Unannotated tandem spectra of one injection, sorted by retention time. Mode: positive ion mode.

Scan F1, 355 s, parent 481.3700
top (above 60% of base peak):
481.3728
mid (5-25%):
144.1024	436.3790
low (below 5%):
393.3003	437.3820	200.1282	162.1126	145.1055	394.3028	218.1380

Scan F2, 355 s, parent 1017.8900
top (above 60% of base peak):
520.3597
high (25-60%):
433.2911	521.3634
mid (5-25%):
434.2950	417.2952

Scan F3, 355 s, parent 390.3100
top (above 60% of base peak):
329.1306
high (25-60%):
301.1340
mid (5-25%):
330.3120	223.0456	332.3329	346.2048	184.1335	351.1672	247.2362	198.1437	347.1464	331.1377	321.2208	348.1578	254.0519	298.0975	145.1001	198.1581

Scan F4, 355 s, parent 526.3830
top (above 60% of base peak):
278.1599	260.1505
mid (5-25%):
236.1502	484.3784	184.1669	466.3490	67.0557	127.1063	279.1579	434.1101	509.3153	144.0948	72.0536	492.3411	240.1268	480.3638
low (below 5%):
485.3777	328.9902

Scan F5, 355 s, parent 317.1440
top (above 60% of base peak):
262.1166	235.0190	223.1495	271.1685	221.1089	203.1791	205.1579
high (25-60%):
239.1176	274.1203	219.0969	229.0899	271.1946	261.1702	223.1046	222.1852	290.0586	258.1696	276.1897

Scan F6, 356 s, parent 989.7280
top (above 60% of base peak):
972.5469	973.5435
high (25-60%):
877.5222	960.5588	498.3621	860.5021
mid (5-25%):
971.5655	859.5282	843.4894	362.1147	604.2588	878.4990	859.4941	381.1753	959.5576	842.4915	841.4911	377.1723

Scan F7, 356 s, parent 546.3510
top (above 60% of base peak):
531.3151
high (25-60%):
406.1769	235.0977	325.2030	108.0504	518.3011	508.5486	409.9420	461.2900	361.1196	435.1717	298.1521	140.1040	406.1638	517.2856
mid (5-25%):
219.2194	67.0567	485.1599

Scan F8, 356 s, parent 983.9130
top (above 60% of base peak):
486.3794	498.3749
high (25-60%):
135.1106	499.3841	480.3723	487.3862	486.3616
mid (5-25%):
560.2676	752.3687	599.4990	165.0859	488.3885	115.9806	387.2290	941.3790	271.1777	353.2518	502.2965

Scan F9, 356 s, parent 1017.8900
top (above 60% of base peak):
520.3594
high (25-60%):
433.2957	521.3636
mid (5-25%):
434.2953
low (below 5%):
417.2964

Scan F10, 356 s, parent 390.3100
top (above 60% of base peak):
351.1620	357.2111
high (25-60%):
184.1307	329.1323	351.2355	301.1329	350.1608	357.2307
mid (5-25%):
353.2205	332.3296	349.1584	353.2021	171.9955	247.2447	353.1661	198.1543	330.1371	371.1855

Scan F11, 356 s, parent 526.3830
top (above 60% of base peak):
526.3758
mid (5-25%):
184.1722	278.1566	524.5135	260.1541	185.1758	308.2859	507.2795	323.9809
low (below 5%):
365.6625	509.3002	198.1816	494.1537	511.1816	170.1570	508.2584	356.1709	513.9185

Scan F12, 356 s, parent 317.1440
top (above 60% of base peak):
242.0988	270.1682	235.0242	257.1620
high (25-60%):
246.0831	275.1606	298.1556	160.0980	299.1772	238.0737	242.2431	237.0547	225.1620	262.1204	119.0814	300.2037	146.0943	236.0287

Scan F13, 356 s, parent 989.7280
top (above 60% of base peak):
972.5493	973.5475
high (25-60%):
877.5262	859.5074	971.5616	959.5690	814.4737	960.5659	814.5037	843.4923	841.4973	635.3735	878.5270	860.5253	842.4973
mid (5-25%):
863.0349	734.4564	509.2166

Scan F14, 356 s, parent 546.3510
top (above 60% of base peak):
531.3129	270.3143	509.2912	529.3790	530.2546	532.3358	151.0914	504.2719	264.1277
high (25-60%):
437.1991	104.1035	509.3202	446.2053	175.1146	382.3598	374.1246	521.3582	168.1420

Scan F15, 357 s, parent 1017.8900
top (above 60% of base peak):
596.2291
high (25-60%):
414.2197	520.3531	644.2972	631.2401	759.4758
mid (5-25%):
597.1876	724.3541	421.0891	596.1937	521.3474	385.1808	408.2972	657.3352	1000.5283	315.1549	465.1000	443.1624

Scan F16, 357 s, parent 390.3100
top (above 60% of base peak):
353.2089
high (25-60%):
351.1647
mid (5-25%):
351.2396	358.2167	349.1466	357.2165	267.1986	350.1600	286.1349	194.9891	325.1941	349.1682	329.1312	311.2800	315.2070	372.2573	349.1253	311.0302

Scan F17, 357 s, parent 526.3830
top (above 60% of base peak):
170.1529	524.5117
high (25-60%):
171.1588
mid (5-25%):
368.3470	508.4895	339.3489	494.3259	510.3560	278.1490	507.4857	509.3318	369.3571	184.1651	113.0947	495.2995	413.4196	383.3911	137.0969

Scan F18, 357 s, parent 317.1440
top (above 60% of base peak):
299.1747	242.0986	196.1369
high (25-60%):
275.1653	300.1979	169.0925	235.0275	107.0912	279.0906	269.1678	241.1165	301.1595
mid (5-25%):
235.1208	161.1367	215.1073	259.1053	214.1046	277.2270

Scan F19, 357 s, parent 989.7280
top (above 60% of base peak):
972.5544	859.5113
high (25-60%):
971.5486	814.4985	959.5557	973.5441	842.4902	509.2108	860.5046	841.4996	928.5089
mid (5-25%):
841.4550	623.2915	173.1048	877.5028	491.2098	633.3013	960.5668

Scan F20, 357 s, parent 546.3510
top (above 60% of base peak):
447.3344	485.3299
high (25-60%):
506.7661	530.2511	233.1160	510.3745	406.1862	438.3067	357.2195	369.2435	418.1754	532.2445	184.0746	326.3141	531.3100	530.3619	513.2854	529.3061

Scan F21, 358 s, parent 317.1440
top (above 60% of base peak):
196.1358	301.1977
high (25-60%):
261.1421	221.1103	298.1555	235.0275	199.1514	304.1093	217.1104	300.2401	298.2231	299.1730	141.0718	280.1066	275.1775	302.0739	144.0952	83.0833

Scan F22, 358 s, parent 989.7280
top (above 60% of base peak):
496.3376	972.5557
high (25-60%):
959.5686	973.5755	859.5079	497.3391
mid (5-25%):
860.7720	842.4895	615.3109	814.4860	184.0752	711.3441	478.3196	509.2135	804.4796	575.2645	687.3740	697.4836

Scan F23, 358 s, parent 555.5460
top (above 60% of base peak):
156.1385
mid (5-25%):
382.3669	537.5013	157.1404	536.5137	538.5034

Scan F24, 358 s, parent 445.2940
top (above 60% of base peak):
417.3117
high (25-60%):
235.1805	263.1764	418.3134
mid (5-25%):
427.2958	399.2996	264.1777	236.1815	221.1649
low (below 5%):
153.1390	318.2083	218.1541

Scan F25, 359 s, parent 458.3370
top (above 60% of base peak):
313.2747	412.3430
high (25-60%):
146.9831	300.2899
mid (5-25%):
440.3347	413.3468	282.2810	415.2262	278.1803	441.2990

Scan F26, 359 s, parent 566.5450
top (above 60% of base peak):
168.1371
mid (5-25%):
182.1519	549.4970	184.1702	169.1450	382.3672	550.4967

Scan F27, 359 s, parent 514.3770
top (above 60% of base peak):
514.3737
high (25-60%):
278.1598
mid (5-25%):
260.1485
low (below 5%):
459.2468	279.1613	454.3525	236.1492	144.1016	472.3633	261.1512

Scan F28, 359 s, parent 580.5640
top (above 60% of base peak):
184.1662	401.2624
high (25-60%):
170.1505	210.1842	184.1760	562.5337	205.0582	563.5303
mid (5-25%):
563.2918	525.2546	380.3549	325.1405	190.0150	502.3647	563.5059

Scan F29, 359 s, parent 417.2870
top (above 60% of base peak):
163.0139	235.1824	403.2520
high (25-60%):
124.9990	370.3775	398.3627	181.0262	399.3695
mid (5-25%):
283.2636	335.1599	371.3681	284.2647	347.1586	401.2487	370.3575	381.2858	352.3610	402.2627

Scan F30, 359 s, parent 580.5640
top (above 60% of base peak):
525.2629	184.1692	210.1858
high (25-60%):
205.0584	170.1552	401.2680	379.2831	563.5156	562.5373
mid (5-25%):
534.2109	212.1894	184.1807	80.0587	357.2021	180.1410	148.1243	418.1986

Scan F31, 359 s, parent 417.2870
top (above 60% of base peak):
124.9991	163.0168	166.0500
high (25-60%):
387.2616	235.1833	140.0421	283.2628	331.2603	341.2545	398.3545	308.9775	357.2540
mid (5-25%):
234.1309	403.2403	402.2410	370.3775	327.0910	399.3686

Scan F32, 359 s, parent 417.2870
top (above 60% of base peak):
163.0135
high (25-60%):
335.1640	403.2456	166.0483	283.2606	235.1773	398.3599	226.1815	401.2548	284.2737	174.1119	163.0030
mid (5-25%):
402.2496	124.9971	401.1815	345.2363	377.3048	379.2156

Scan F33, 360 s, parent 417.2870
top (above 60% of base peak):
163.0162
high (25-60%):
125.0003	235.1817	337.2035	352.3583	335.1701
mid (5-25%):
305.1794	283.2605	398.3642	403.2472	241.1158	259.1644	181.0254	287.1781	128.1048	374.1339	399.2875	375.2609

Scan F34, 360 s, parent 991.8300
top (above 60% of base peak):
496.3393
mid (5-25%):
497.3415	184.0727	478.3276	104.1068

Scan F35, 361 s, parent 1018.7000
top (above 60% of base peak):
184.0731	496.3388
high (25-60%):
522.3570	1000.5120	1001.5045
mid (5-25%):
489.2770	497.3425	1002.5105	665.3442	888.4634	523.3630	889.4626	478.3272	538.1694	504.3481	185.0759	906.4823	461.2841

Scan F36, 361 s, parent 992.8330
top (above 60% of base peak):
496.3385
high (25-60%):
497.3452	184.0730
mid (5-25%):
478.3274	104.1071	498.3459	479.3316

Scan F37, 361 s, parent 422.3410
top (above 60% of base peak):
404.3520
high (25-60%):
392.3520
mid (5-25%):
385.1842	405.3461	405.3621	393.3561	405.2757	330.3188	217.1215	407.2960	352.1632	348.3197	381.2666	165.0910	145.1013	95.0911	376.3205	351.1623

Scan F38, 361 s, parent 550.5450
top (above 60% of base peak):
439.2587	535.3142	170.1540
high (25-60%):
532.3450	440.2460	356.2166	343.2024	536.3044	184.1704	180.1017	166.0854	397.2444	396.2468	518.2883	301.1906
mid (5-25%):
514.3346	260.1603	140.1060

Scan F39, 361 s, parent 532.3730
top (above 60% of base peak):
439.2628	343.1885	517.2719	301.1899
high (25-60%):
514.3339	515.3308	475.2193	396.2558	440.2502	495.2908	300.1980	290.0971	518.2987	396.2256	488.3043	423.2498	501.3585	394.2372

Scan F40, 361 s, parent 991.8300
top (above 60% of base peak):
496.3387
high (25-60%):
497.3423
mid (5-25%):
478.3264	184.0743	104.1057	479.3265

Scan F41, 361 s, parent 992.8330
top (above 60% of base peak):
496.3400
high (25-60%):
497.3452
mid (5-25%):
478.3279	184.0729	104.1055	498.3907	125.0009	498.3402	479.3340

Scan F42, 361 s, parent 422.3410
top (above 60% of base peak):
404.3537
high (25-60%):
385.1865	383.1853	392.3472	352.1647	405.3559	217.1204	405.2755
mid (5-25%):
384.1852	267.0762	239.0808	407.2700	225.1255	348.3238	302.1830	335.1955	405.2924	257.1509

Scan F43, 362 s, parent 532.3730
top (above 60% of base peak):
439.2531	397.2468
high (25-60%):
184.0726	343.2032	518.2911	272.1949	396.2408	475.1743	301.1880	493.3000	311.1867	440.2567	213.1656	517.3016
mid (5-25%):
474.1999	351.2799	514.3298	344.1871

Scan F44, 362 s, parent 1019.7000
top (above 60% of base peak):
184.0727
high (25-60%):
496.3383	497.3423
mid (5-25%):
522.3561	523.3575	185.0760
low (below 5%):
478.3309

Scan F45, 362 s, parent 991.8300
top (above 60% of base peak):
496.3393
mid (5-25%):
184.0712	478.3278	497.3471	293.2278	618.4488	377.3199
low (below 5%):
731.3683

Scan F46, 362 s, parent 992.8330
top (above 60% of base peak):
496.3382
high (25-60%):
497.3447	184.0723
mid (5-25%):
478.3215	498.3742	707.3707	498.4017	637.0674	441.0565	124.9994	424.1075	866.4613	516.9994	185.0778
low (below 5%):
378.3196	478.3491

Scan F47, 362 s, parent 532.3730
top (above 60% of base peak):
439.2555
high (25-60%):
343.2036	311.1865	397.2474	493.2986	518.2864	301.1910	439.2899	422.2284	394.2342	440.2604
mid (5-25%):
516.3731	396.2452	495.3035	517.2861	300.1967	495.2708	493.2639

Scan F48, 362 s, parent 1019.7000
top (above 60% of base peak):
184.0733
high (25-60%):
496.3387	522.3577	497.3423
mid (5-25%):
185.0759	523.3635	104.1057	86.0953	524.3574
low (below 5%):
124.9986	1000.4880	505.3630	479.3340	546.2241	186.0743	498.3640

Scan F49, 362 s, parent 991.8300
top (above 60% of base peak):
496.3372
mid (5-25%):
497.3467	184.0737	417.2494	432.1352	104.1123	478.3201	479.3430	601.1556	989.5685	250.1750	104.1042	510.3375	885.9365
low (below 5%):
805.5649	478.3364	498.3843

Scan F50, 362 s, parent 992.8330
top (above 60% of base peak):
496.3384
high (25-60%):
497.3427
mid (5-25%):
498.3871	195.0616	184.0714	498.3253	377.3245	674.2795	238.9913	784.4005	478.3411	110.0726	894.8420	420.2139	104.1101	335.1482	423.0529	228.1686

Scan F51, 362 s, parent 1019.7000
top (above 60% of base peak):
184.0725
high (25-60%):
496.3364	497.3391	522.3533
mid (5-25%):
523.3531	185.0765	86.0967	498.3407	478.3307	377.3228	104.1048	124.9972	504.3386	523.3861	872.4150	493.2283
low (below 5%):
374.0702	448.3174

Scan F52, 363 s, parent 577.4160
top (above 60% of base peak):
182.1532

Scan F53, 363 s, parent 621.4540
top (above 60% of base peak):
606.5476

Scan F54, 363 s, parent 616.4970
top (above 60% of base peak):
575.3201
high (25-60%):
243.1100	575.2929	616.5035	576.3059	247.1725	573.2505	375.1942	298.1456	463.1787	599.4875	543.4681	599.5175	81.0709	543.4939	423.2592
mid (5-25%):
599.2584	275.2386

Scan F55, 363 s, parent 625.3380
top (above 60% of base peak):
606.5504	607.5588
high (25-60%):
333.1717	592.2698	544.3048
mid (5-25%):
608.3476	298.1687	382.3676	606.5831	208.1687	607.3739	172.1386	606.4998	93.0722

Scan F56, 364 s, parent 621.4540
top (above 60% of base peak):
606.5563
high (25-60%):
507.2997	576.2520	409.2646	183.0215	604.3348	605.3354	532.0901
mid (5-25%):
561.2277	592.2739	602.4399	606.9622	482.4307	604.5274	179.0668	592.3448	488.1244	175.0810

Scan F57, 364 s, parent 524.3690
top (above 60% of base peak):
184.0730
mid (5-25%):
185.0751	464.3184	86.0953	125.0003
low (below 5%):
465.3144

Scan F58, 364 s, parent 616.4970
top (above 60% of base peak):
599.5085	243.1125
high (25-60%):
576.3154	243.2177	261.2611	493.2836	599.4838	525.4660	342.2288	543.4733	575.3075	488.3442	197.1271	428.3203	499.0931	601.3563	261.2246
mid (5-25%):
573.3116

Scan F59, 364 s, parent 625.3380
top (above 60% of base peak):
606.5449
high (25-60%):
607.5572	585.3626	608.4676	83.0871	254.0118	260.1564	199.0277
mid (5-25%):
208.1664	209.1715	133.0962	609.3479	382.3617	608.5647	545.3746	482.4329	405.2007	464.2615

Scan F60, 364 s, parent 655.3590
top (above 60% of base peak):
248.0984	570.4827	491.2276	260.0570	611.4265	514.2933	478.3759	309.0517	557.2869
high (25-60%):
120.0828	249.0910	250.1061	638.2893	558.2614	573.2616	503.2855	586.2241	444.2659

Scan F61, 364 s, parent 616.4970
top (above 60% of base peak):
616.5017	243.1111
high (25-60%):
599.5023	525.4616	600.5079	282.2750	573.2590	543.4518	600.3092	283.2212	575.3263	250.1049
mid (5-25%):
467.3676	135.1187	123.1251	419.2498	493.4295	576.3174

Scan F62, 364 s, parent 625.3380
top (above 60% of base peak):
606.5574
high (25-60%):
581.3796	281.2806	301.2306	606.5302
mid (5-25%):
607.5589	186.1516	483.4446	208.1686	265.2488	606.4590	218.0746	482.4229	609.4216	606.3273	331.0692	608.3149	471.2383

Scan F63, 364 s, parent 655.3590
top (above 60% of base peak):
655.3542
high (25-60%):
311.1412	234.2267	314.1716	248.1680	289.0604	248.0933	397.2445	211.1015	142.0217	410.1796	636.3715	639.3560	343.0696	512.3095
mid (5-25%):
459.1714	544.2894	313.1417

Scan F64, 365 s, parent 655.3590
top (above 60% of base peak):
560.4996	513.4230	84.0445	243.0729	248.0952	438.2242	569.3870	637.3629	639.4031
high (25-60%):
514.3429	640.3555	451.2733	403.7104	249.0964	406.2593	464.1087	531.2031	360.1590

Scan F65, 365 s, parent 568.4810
top (above 60% of base peak):
368.3532
mid (5-25%):
369.3559	311.2949
low (below 5%):
123.1172

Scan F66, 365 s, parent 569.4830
top (above 60% of base peak):
368.3528
high (25-60%):
369.3560
mid (5-25%):
311.2944
low (below 5%):
370.3586	123.1171	312.2981	394.3673

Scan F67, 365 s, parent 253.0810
top (above 60% of base peak):
211.0868
mid (5-25%):
212.0896	220.0994	235.1231	169.0762	193.0759

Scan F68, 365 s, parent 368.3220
top (above 60% of base peak):
311.2946
mid (5-25%):
312.2987	102.0912

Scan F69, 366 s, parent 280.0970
top (above 60% of base peak):
167.0605	280.0948	261.1537
high (25-60%):
201.0450	195.0551	237.1526
mid (5-25%):
185.0739	202.0498	210.0962	262.1282	145.1045	224.0831	253.1593	262.1536	196.0655	265.0976	137.9649	170.9956

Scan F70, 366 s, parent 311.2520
top (above 60% of base peak):
265.0966	236.0651	275.1718
high (25-60%):
237.1043	210.0894	183.1097
mid (5-25%):
294.0998	283.0625	267.1395

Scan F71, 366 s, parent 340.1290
top (above 60% of base peak):
280.1450
high (25-60%):
283.2609
mid (5-25%):
281.1465	167.0622	282.1485	284.2657	195.0509

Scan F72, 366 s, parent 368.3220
top (above 60% of base peak):
311.2944
mid (5-25%):
312.2970	102.0917

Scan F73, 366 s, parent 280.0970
top (above 60% of base peak):
261.1517	280.0972
high (25-60%):
237.1526
mid (5-25%):
237.1026	201.0453	265.0983	262.1613	145.1049	144.1002	236.1428	262.1443	236.1543
low (below 5%):
167.0583	202.0524	210.0918	260.1443	167.0692	60.0800

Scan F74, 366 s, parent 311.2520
top (above 60% of base peak):
237.1003	265.0974
high (25-60%):
210.0878	222.0724
mid (5-25%):
266.1027	255.1102	238.1028	209.1056	287.1310	156.1107	286.1134	293.1845	283.1058	256.0782	295.2102
low (below 5%):
237.1254	267.0981	297.2242

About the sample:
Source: Lecanicillium psalliotae
Instrument: Xevo TQ MS
Run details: strain: H35; medium: oats
Study: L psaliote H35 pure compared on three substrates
